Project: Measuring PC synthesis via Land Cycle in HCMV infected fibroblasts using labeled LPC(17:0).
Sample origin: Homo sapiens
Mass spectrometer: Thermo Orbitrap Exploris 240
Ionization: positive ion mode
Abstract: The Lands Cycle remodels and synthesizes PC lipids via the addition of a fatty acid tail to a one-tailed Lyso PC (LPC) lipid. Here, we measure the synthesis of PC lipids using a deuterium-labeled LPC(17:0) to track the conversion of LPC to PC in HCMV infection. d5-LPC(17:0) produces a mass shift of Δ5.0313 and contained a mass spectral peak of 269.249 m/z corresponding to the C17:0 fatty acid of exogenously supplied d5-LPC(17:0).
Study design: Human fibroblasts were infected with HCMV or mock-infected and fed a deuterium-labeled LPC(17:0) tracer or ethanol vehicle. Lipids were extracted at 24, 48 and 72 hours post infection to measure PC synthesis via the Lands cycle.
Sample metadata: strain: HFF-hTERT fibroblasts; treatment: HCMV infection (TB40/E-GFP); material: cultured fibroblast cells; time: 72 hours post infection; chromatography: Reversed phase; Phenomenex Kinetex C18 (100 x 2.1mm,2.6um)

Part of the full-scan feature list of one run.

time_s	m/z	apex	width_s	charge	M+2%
905	1610.4377	5.6e4	3	2	-
905	394.1780	4.8e4	211	-	-
905	1612.9375	7.9e4	5	-	-
905	1613.4361	4.3e4	4	-	-
907	940.8315	4.2e4	13	-	-
909	1331.2497	1.5e5	5	1	52
909	499.4034	4.4e4	46	-	-
910	1647.9471	6.2e4	6	2	-
915	531.4622	9.2e4	103	-	-
915	1685.4571	8.1e4	3	1	-
915	1687.9543	4.1e4	3	-	-
916	864.8519	8.5e4	5	1	-
916	1685.9564	7.9e4	4	2	-
916	369.3515	6.7e4	4	-	-
916	869.8072	6.6e4	4	1	-
916	762.4568	4.1e4	102	-	-
917	948.9458	9.0e4	4	1	-
917	962.9085	5.3e4	16	-	-
918	878.8166	8.2e4	22	-	-
919	357.3183	4.2e4	37	-	-
920	1724.4660	6.3e4	5	-	-
920	1721.9653	4.7e4	4	2	-
920	313.2736	4.1e4	37	-	-
924	521.4393	5.3e4	21	-	-
924	447.3468	5.2e4	20	-	-
924	979.8508	4.3e4	54	-	-
924	1759.9759	5.6e4	4	2	-
925	1761.9762	4.7e4	5	-	-
927	570.4574	4.2e4	21	-	-
927	748.5408	4.1e4	61	-	-
928	648.5251	9.2e4	311	-	-
929	1796.9834	6.8e4	4	1	73
929	1797.4844	5.6e4	6	-	-
932	414.2637	4.5e4	34	-	-
932	518.4499	4.3e4	42	-	-
932	390.2275	4.2e4	26	-	-
933	1833.4931	5.8e4	3	-	-
933	880.7432	4.5e4	148	-	-
933	762.2162	4.4e4	35	-	-
933	1399.3121	6.4e4	3	1	-
933	1835.4913	5.2e4	3	-	-
933	1833.9929	5.0e4	4	-	-
933	364.1600	4.4e4	53	-	-
933	878.7276	4.3e4	118	-	-
937	1872.0014	4.7e4	4	-	-
942	647.5217	2.0e5	573	-	-
942	1910.0099	4.4e4	3	-	-
947	968.8626	4.7e4	33	-	-
950	535.3968	3.7e5	579	-	-
950	685.6165	1.3e5	38	-	-
950	452.3217	4.5e4	77	-	-
950	556.4417	4.3e4	14	-	-
951	796.7379	4.7e4	32	-	-
951	279.2487	4.4e4	164	-	-
951	461.2897	4.3e4	26	-	-
951	415.2115	7.4e4	55	-	-
954	907.2583	5.0e4	95	-	-
954	331.2482	4.1e4	108	-	-
955	231.0062	4.5e4	81	-	-
956	904.8321	9.0e4	18	-	-
959	212.2009	4.4e4	154	-	-
960	349.2588	4.8e4	123	-	-
965	940.8316	4.4e4	29	-	-
966	920.8625	4.1e4	7	-	-
969	497.3815	1.2e5	285	-	-
969	544.4571	4.7e4	23	-	-
969	445.2697	4.2e4	71	-	-
970	526.4311	4.7e4	95	-	-
971	962.9094	5.6e4	61	-	-
971	429.0886	4.7e4	26	-	-
971	943.8506	4.5e4	43	-	-
975	904.8317	8.3e4	40	-	-
975	449.1546	4.7e4	66	-	-
975	668.5820	4.5e4	52	-	-
975	648.4055	4.1e4	57	-	-
975	425.1361	4.1e4	22	-	-
975	363.1566	1.6e5	562	-	-
975	532.4479	6.5e4	27	-	-
975	762.5567	5.0e4	56	-	-
975	570.4574	4.3e4	25	-	-
977	492.4254	8.8e4	215	-	-
977	596.3579	4.2e4	82	-	-
978	461.2897	4.1e4	38	-	-
979	663.6114	6.3e4	29	-	-
979	970.8784	4.8e4	63	-	-
980	835.2374	5.1e4	72	-	-
982	509.2120	4.8e4	89	-	-
984	282.2790	6.3e4	192	-	-
984	410.1655	4.5e4	35	-	-
987	579.2715	6.7e4	220	-	-
988	396.2291	4.9e4	8	-	-
988	593.4658	5.3e4	141	-	-
989	878.8162	9.5e4	51	-	-
989	417.1439	7.5e4	174	-	-
990	713.6478	1.0e5	40	-	-
992	726.3689	7.7e4	144	-	-
992	962.9095	5.3e4	28	-	-
993	559.4929	7.1e4	76	-	-
995	565.5664	7.1e4	133	1	-
995	772.2728	4.2e4	16	-	-
995	415.2728	4.2e4	116	-	-
995	979.8506	4.1e4	60	-	-
996	471.2141	2.6e5	483	-	-
996	665.5692	6.0e4	97	-	-
998	295.1903	5.1e4	227	-	-
998	666.3115	4.2e4	93	-	-
998	511.3972	4.7e4	188	-	-
999	454.2281	6.9e4	121	-	-
1000	349.2588	4.8e4	35	-	-
1000	878.7276	4.1e4	37	-	-
1003	904.8305	6.3e4	5	-	-
1003	465.2676	5.5e4	222	-	-
1003	763.7277	5.1e4	70	-	-
1003	570.4573	4.8e4	85	-	-
1004	467.1652	1.1e5	472	-	-
1004	665.3081	1.0e5	257	-	-
1004	490.3890	6.8e4	153	-	-
1004	757.3549	4.5e4	44	-	-
1004	364.1600	4.2e4	54	-	-
1006	741.6789	5.5e4	67	-	-
1006	748.5408	4.7e4	76	-	-
1006	640.5507	4.3e4	21	-	-
1007	258.2701	8.7e4	186	-	-
1007	212.2009	5.5e4	26	-	-
1008	904.8314	7.6e4	14	-	-
1008	968.8627	5.9e4	36	-	-
1008	455.1676	4.4e4	39	-	-
1011	461.2897	5.1e4	264	-	-
1012	907.2583	4.8e4	38	-	-
1012	772.2729	4.4e4	18	-	-
1012	752.3996	4.7e4	141	-	-
1016	642.3422	9.5e4	301	-	-
1016	696.6131	4.3e4	121	-	-
1016	465.3767	4.3e4	46	-	-
1016	379.3054	4.4e4	27	-	-
1017	469.2196	1.9e5	457	-	-
1017	409.1621	1.6e5	429	-	-
1017	485.1586	5.8e4	61	-	-
1018	382.1706	1.6e5	423	-	-
1018	335.2791	7.9e4	49	-	-
1020	466.1447	8.2e4	12	-	-
1020	396.2291	4.7e4	9	-	-
1021	443.2312	6.5e4	137	-	-
1021	676.5561	6.4e4	66	-	-
1021	414.2637	4.1e4	21	-	-
1024	979.8507	4.5e4	48	-	-
1024	427.3691	4.1e4	12	-	-
1025	447.3468	4.3e4	75	-	-
1025	613.1809	4.2e4	53	-	-
1026	570.3695	5.2e4	81	-	-
1026	568.2490	4.9e4	26	-	-
1026	838.7845	4.8e4	145	-	-
1026	508.1918	4.7e4	118	-	-
1026	811.7568	6.6e4	14	-	-
1026	512.5036	4.6e4	46	-	-
1027	483.2716	4.2e5	542	-	-
1028	663.4958	4.2e4	164	-	-
1030	428.1760	9.1e4	244	-	-
1030	341.1747	5.3e4	150	-	-
1030	945.8663	5.3e4	48	-	-
1031	878.8159	7.0e4	20	-	-
1031	640.5507	4.6e4	74	-	-
1032	353.2662	7.5e4	363	-	-
1034	512.2642	5.8e4	202	-	-
1036	424.2175	2.0e5	460	-	-
1036	472.2174	9.5e4	300	-	-
1036	446.2900	5.3e4	79	-	-
1036	799.4019	4.5e4	7	-	-
1037	441.1884	6.6e4	96	-	-
1038	767.4120	6.4e4	100	-	-
1038	930.8469	4.2e4	24	-	-
1040	752.3996	4.8e4	35	-	-
1040	904.8321	8.0e4	36	-	-
1040	574.2021	5.1e4	117	-	-
1040	794.4465	5.0e4	260	-	-
1042	464.2642	1.4e5	420	-	-
1042	943.8507	4.4e4	18	-	-
1043	773.3651	5.5e4	160	-	-
1044	394.1780	5.4e4	132	-	-
1044	907.2585	4.6e4	58	-	-
1044	486.2757	4.1e4	29	-	-
1044	466.2587	2.8e5	595	-	-
1044	835.2377	5.3e4	58	-	-
1046	427.1726	3.0e5	407	-	-
1046	490.2280	2.5e5	465	-	-
1047	629.5541	1.7e5	404	1	-
1047	399.3662	7.9e4	291	-	-
1048	251.1641	1.6e5	459	-	-
1048	548.3581	8.5e4	88	-	-
1049	413.1931	5.3e4	200	-	-
1049	395.2258	3.1e5	535	-	-
1049	702.3996	8.1e4	271	-	-
1050	371.3155	6.2e4	181	-	-
1052	647.2976	4.5e4	206	-	-
1052	799.4016	4.1e4	30	-	-
1053	484.2750	1.1e5	52	-	-
1053	453.2247	2.2e5	476	-	-
1053	683.3184	1.7e5	341	-	-
1053	988.9238	6.6e4	68	-	-
1053	436.2330	5.3e4	89	-	-
1053	908.8625	4.1e4	9	1	-
1054	506.3474	7.3e4	225	-	-
1054	455.1676	4.4e4	39	-	-
1055	517.2195	8.3e4	42	-	-
1056	484.1553	2.2e5	163	-	-
1056	725.3654	1.4e5	282	-	-
1056	457.1364	1.1e5	197	-	-
1056	470.3687	6.7e4	73	-	-
1057	962.9098	8.8e4	10	1	-
1057	878.8161	8.6e4	27	-	-
1057	312.3260	7.0e4	304	-	-
1057	532.3632	6.7e4	178	-	-
1057	596.3579	4.9e4	85	-	-
1057	472.4358	4.5e4	9	-	-
1057	930.8469	4.5e4	58	-	-
1057	769.7099	4.1e4	17	-	-
1058	600.5196	2.9e5	418	-	-
1058	450.3577	2.7e5	523	-	-
1058	684.6131	2.6e5	304	-	-
1058	657.5854	1.6e5	274	-	-
1058	740.6756	1.2e5	41	-	-
1058	464.3733	1.2e5	290	1	-
1058	488.3369	9.5e4	141	1	-
1058	480.3957	4.2e4	13	-	-
1058	502.3526	3.6e5	418	1	-
1058	377.2152	2.5e5	577	-	-
1058	550.3526	2.1e5	442	-	-
1058	521.3665	1.6e5	352	-	-
1058	572.4882	1.6e5	162	-	-
1058	558.4210	1.1e5	438	-	-
1058	548.3944	6.7e4	32	-	-
1058	512.4156	4.5e4	14	-	-
1058	824.7692	4.3e4	257	-	-
1058	763.7278	4.3e4	59	-	-
1059	358.3679	1.1e5	258	-	-
1059	954.8471	5.9e4	26	-	-
1059	231.0062	5.0e4	159	-	-
1060	527.3196	9.7e4	158	-	-
1060	554.3474	7.5e4	200	-	-
1060	688.1966	4.6e4	15	-	-
1061	520.4359	1.2e5	290	-	-
1061	551.3561	8.5e4	135	-	-
1061	726.4358	5.4e4	123	-	-
1061	447.3469	4.9e4	18	-	-
1061	643.3454	4.8e4	69	-	-
1061	313.2736	4.2e4	180	-	-
1062	467.2621	9.9e4	262	-	-
1063	532.2749	7.1e4	290	-	-
1063	666.3115	4.9e4	145	-	-
1064	442.2280	3.6e5	478	-	-
1064	904.8313	8.2e4	8	-	-
1065	526.2023	1.0e5	153	-	-
1066	396.2290	4.7e4	31	-	-
1067	499.1832	6.2e4	162	-	-
1067	972.8940	5.5e4	206	-	-
1067	422.2173	1.9e5	419	-	-
1067	576.4174	4.9e4	106	-	-
1067	580.4052	4.1e4	14	-	-
1069	439.1258	4.3e4	60	-	-
1070	380.3523	1.0e5	438	-	-
1072	401.1845	7.4e4	117	-	-
1073	431.2428	7.5e4	295	-	-
1074	529.4140	6.9e4	35	-	-
1075	535.1526	6.4e4	163	-	-
1075	722.5266	5.3e4	216	-	-
1075	492.3318	4.3e4	63	-	-
1076	506.4202	4.7e4	32	-	-
1076	459.1334	4.3e4	85	-	-
1077	531.2716	1.7e5	470	-	-
1077	574.3161	7.0e4	95	-	-
1077	946.8783	5.9e4	40	-	-
1077	562.4100	2.8e5	376	-	-
1077	601.5232	1.4e5	280	-	-
1077	454.3738	1.1e5	432	-	-
1077	684.3218	8.9e4	133	-	-
1077	658.4098	7.0e4	76	-	-
1077	420.2462	6.5e4	94	-	-
1077	668.5820	5.1e4	50	-	-
1077	499.4033	4.3e4	67	-	-
1078	482.4284	5.8e4	90	-	-
1078	447.3468	4.8e4	126	-	-
1078	966.8473	4.4e4	23	-	-
1078	379.3054	4.4e4	45	-	-
1079	448.2693	1.1e5	512	-	-
1079	225.1961	8.1e4	346	-	-
1079	878.8161	6.5e4	7	-	-
1079	719.5340	4.4e4	28	-	-
1080	904.8320	7.8e4	17	-	-
1081	517.3352	4.6e4	67	-	-
1082	492.4256	4.6e4	25	-	-
1085	835.2376	4.6e4	155	-	-
1085	570.4573	4.4e4	198	-	-
1086	563.4142	9.4e4	119	-	-
1086	762.4566	5.8e4	183	-	-
1086	399.3379	5.0e4	136	-	-
1086	752.3996	4.7e4	53	-	-
1086	459.1908	4.2e4	20	-	-
1086	439.1257	4.1e4	15	-	-
1087	568.3630	4.3e5	461	-	-
1087	490.3162	7.8e4	57	-	-
1088	404.2068	2.8e5	623	-	-
1088	460.3057	1.9e5	367	-	-
1088	878.8160	6.4e4	18	-	-
1089	419.2621	1.6e5	579	-	-
1090	398.3628	2.8e5	451	-	-
1090	279.1590	1.8e5	649	-	-
1090	678.3631	7.2e4	169	-	-
1090	396.2290	4.5e4	7	-	-
1091	610.4099	1.2e5	391	-	-
1092	516.3319	1.0e5	330	-	-
1093	488.3006	8.7e4	114	-	-
1094	512.3369	5.1e4	118	-	-
1095	763.7277	4.7e4	71	-	-
1095	918.8468	4.6e4	115	-	-
1095	569.3664	1.6e5	383	-	-
1096	536.4002	1.4e5	555	-	-
1096	449.1546	5.2e4	13	-	-
1099	437.2726	2.5e5	521	-	-
1099	766.5799	6.2e4	28	-	-
1099	963.9130	5.4e4	33	-	-
1099	660.5922	5.4e4	160	-	-
1099	423.2205	5.2e4	90	-	-
1099	675.5077	4.8e4	111	-	-
1099	455.1676	4.6e4	61	-	-
1100	904.8310	7.0e4	32	-	-
1100	526.4312	4.3e4	78	-	-
1100	731.6155	4.1e4	16	-	-
1101	341.3049	5.0e4	160	-	-
1104	968.8628	4.5e4	35	-	-
1104	484.2750	7.5e4	41	-	-
1105	419.2428	1.8e5	498	-	-
1105	681.4831	4.9e4	299	-	-
1106	506.3111	6.0e4	63	-	-
1106	470.2229	6.0e4	188	-	-
1106	288.2896	4.2e4	90	-	-
1108	786.4931	5.7e4	49	-	-
1109	526.3162	2.3e5	480	-	-
1109	426.3425	5.6e4	255	-	-
1109	372.3472	5.4e4	167	-	-
1109	505.3272	4.5e4	42	-	-
1109	573.4916	6.1e4	265	-	-
1110	660.3528	8.9e4	86	-	-
1110	631.4817	5.8e4	158	-	-
1111	756.6976	6.0e4	121	-	-
1111	613.5146	4.7e4	125	-	-
1113	405.2101	9.8e4	19	-	-
1113	410.3476	8.7e4	290	-	-
1113	543.4295	5.7e4	22	-	-
1116	979.8506	4.7e4	72	-	-
1117	442.2951	8.8e4	246	-	-
1117	503.4135	6.2e4	194	-	-
1117	228.2321	4.7e4	78	-	-
1118	359.2046	2.6e5	660	-	-
1118	381.2975	8.5e4	409	-	-
1118	707.3546	6.5e4	171	-	-
1118	536.3370	5.6e4	69	-	-
1118	540.5349	4.4e4	239	-	-
1118	506.4203	4.4e4	98	-	-
1118	904.8283	4.1e4	7	-	-
1118	769.7101	4.1e4	16	-	-
1118	479.3923	1.8e5	213	-	-
1118	377.1958	1.4e5	382	-	-
1118	286.3015	8.5e4	338	-	-
1119	720.4101	7.3e4	147	-	-
1120	486.2759	4.2e4	16	-	-
1126	430.2587	4.4e4	101	-	-
1126	906.8467	4.2e4	52	-	-
1126	378.2183	4.1e4	13	-	-
1129	461.3090	6.0e4	97	-	-
1130	393.2912	9.0e4	30	-	-
1132	493.2584	8.1e4	252	-	-
1133	366.3730	9.7e4	301	-	-
1134	452.3217	4.2e4	184	-	-
1137	970.8784	4.4e4	76	-	-
1137	608.4367	4.1e4	22	-	-
1138	968.8629	4.3e4	23	1	-
1138	658.5886	4.1e4	74	-	-
1140	904.8320	6.8e4	49	-	-
1141	210.1205	1.3e5	367	-	-
1142	520.3632	4.3e5	417	-	-
1142	410.1655	4.2e4	157	-	-
1143	907.2583	5.2e4	12	-	-
1143	613.1809	5.0e4	59	-	-
1144	963.9132	4.1e4	19	-	-
1144	762.2159	4.1e4	15	-	-
1145	280.1623	4.4e4	81	-	-
1146	517.1420	4.2e4	9	-	-
1148	420.3189	5.2e4	138	-	-
1151	429.0886	4.9e4	57	-	-
1152	906.8468	4.5e4	30	-	-
1158	878.8165	6.9e4	42	-	-
1160	580.4053	5.2e4	49	-	-
1160	703.4028	4.3e4	28	-	-
1160	907.2585	4.2e4	32	-	-
1161	364.1600	5.1e4	275	-	-
1161	396.2290	4.1e4	60	-	-
1164	505.3272	4.6e4	33	-	-
1164	288.2896	4.1e4	158	-	-
1165	341.3049	4.7e4	151	-	-
1165	643.3456	4.2e4	57	-	-
